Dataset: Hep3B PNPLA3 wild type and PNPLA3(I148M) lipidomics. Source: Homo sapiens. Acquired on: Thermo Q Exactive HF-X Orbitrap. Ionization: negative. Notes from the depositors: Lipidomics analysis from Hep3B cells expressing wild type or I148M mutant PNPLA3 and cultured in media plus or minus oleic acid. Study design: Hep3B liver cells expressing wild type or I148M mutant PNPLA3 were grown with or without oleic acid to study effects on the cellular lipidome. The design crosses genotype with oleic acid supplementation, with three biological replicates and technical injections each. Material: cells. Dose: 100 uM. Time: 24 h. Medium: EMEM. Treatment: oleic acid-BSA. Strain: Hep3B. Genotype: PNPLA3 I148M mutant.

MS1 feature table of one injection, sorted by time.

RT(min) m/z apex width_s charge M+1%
5.47 446.9054 2.6e5 14 - -
5.47 242.9431 2.4e5 15 - -
5.47 715.6124 1.9e5 8 1 61
5.47 520.9097 1.6e5 17 - -
5.47 440.8884 1.6e5 12 - -
5.47 294.9501 1.5e5 15 - -
5.47 299.9189 1.4e5 11 - -
5.47 362.9418 1.2e5 13 - -
5.47 459.1283 1.2e5 5 - -
5.47 585.4862 1.1e5 6 1 44
5.47 981.8598 1.1e5 6 1 75
5.47 760.5852 1.1e5 12 - -
5.47 288.9364 9.8e4 14 - -
5.47 517.1483 9.5e4 11 - -
5.47 588.8972 9.0e4 10 - -
5.47 533.1434 8.4e4 12 - -
5.47 482.3354 8.2e4 15 - -
5.47 265.1476 7.8e4 13 - -
5.47 492.8994 6.9e4 15 - -
5.47 203.0596 6.7e4 16 - -
5.47 779.5303 6.4e4 10 - -
5.47 401.0820 6.2e4 6 - -
5.47 453.1298 5.9e4 7 - -
5.47 534.8869 5.7e4 14 - -
5.47 602.8751 5.2e4 18 - -
5.47 524.8499 5.1e4 8 - -
5.49 514.8928 2.5e5 15 - -
5.49 304.9138 1.7e5 14 - -
5.49 508.8759 1.6e5 14 - -
5.49 426.1711 1.5e5 14 1 35
5.49 372.9011 1.4e5 12 - -
5.49 214.4008 1.2e5 5 - -
5.49 576.8633 1.1e5 14 - -
5.49 241.9959 1.0e5 11 - -
5.49 210.8835 8.4e4 29 - -
5.49 239.0921 7.4e4 18 - -
5.49 644.8510 6.7e4 20 - -
5.49 637.4322 6.5e4 5 - -
5.49 407.1685 6.1e4 24 - -
5.49 297.2433 6.1e4 18 - -
5.49 311.2226 6.1e4 16 - -
5.49 466.8990 5.6e4 13 - -
5.49 686.8388 5.5e4 18 - -
5.49 243.1599 4.7e4 17 - -
5.49 204.9700 4.7e4 17 - -
5.49 628.8753 4.1e4 7 - -
5.49 280.9829 4.0e4 20 - -
5.50 473.2823 2.0e5 17 - -
5.50 812.5853 1.2e5 23 - -
5.50 368.9613 1.1e5 26 - -
5.50 550.8637 9.1e4 15 - -
5.50 766.6206 8.5e4 16 - -
5.50 385.9385 5.7e4 16 - -
5.50 398.9122 5.3e4 7 - -
5.50 211.0970 5.2e4 16 - -
5.50 295.2275 4.9e4 18 - -
5.50 271.2278 4.8e4 18 - -
5.50 229.1441 4.6e4 7 - -
5.52 840.6209 1.2e5 16 - -
5.52 758.5874 5.3e4 4 - -
5.93 533.2916 6.0e4 6 1 29
5.94 601.2792 4.0e4 6 1 35
6.02 622.4087 9.6e4 16 1 40
6.05 534.3562 2.8e5 8 1 35
6.05 596.3933 1.0e5 16 1 40
6.08 508.3405 1.3e5 7 1 27
6.11 210.9686 4.8e4 91 - -
6.17 300.0963 1.7e5 82 - -
6.22 793.6288 3.9e5 16 - -
6.22 859.5873 2.3e5 19 1 67
6.22 742.6318 1.3e5 19 1 51
6.22 737.5800 9.0e4 22 - -
6.22 811.5818 8.7e4 27 1 51
6.22 764.6069 6.7e4 26 - -
6.22 715.6126 6.7e4 21 1 63
6.22 795.6352 5.3e4 16 - -
6.25 446.3763 8.2e4 10 1 33
6.25 839.6186 6.9e4 16 1 62
6.26 794.6322 1.8e5 18 - -
6.47 353.3060 5.2e4 6 1 23
6.51 760.5852 5.3e4 20 - -
6.70 580.3981 4.9e4 13 - -
6.79 494.3622 9.4e4 12 1 32
6.81 327.2904 5.1e4 6 - -
6.88 582.4139 6.8e4 15 1 36
6.96 212.9644 4.3e4 76 - -
6.99 839.4869 2.3e5 5 1 56
7.05 348.9539 4.7e4 65 - -
7.06 742.6317 1.8e5 15 - -
7.06 716.6159 4.8e4 11 - -
7.06 758.5875 4.3e4 16 - -
7.08 763.6037 3.1e5 71 - -
7.08 841.6276 1.6e5 10 1 53
7.08 1043.0503 5.9e4 9 1 33
7.08 773.6416 5.4e4 32 - -
7.09 344.9788 5.4e4 10 - -
7.11 735.5816 2.9e5 75 1 50
7.11 815.4871 1.5e5 7 1 46
7.11 715.6130 1.0e5 42 - -
7.11 743.6355 8.2e4 16 1 38
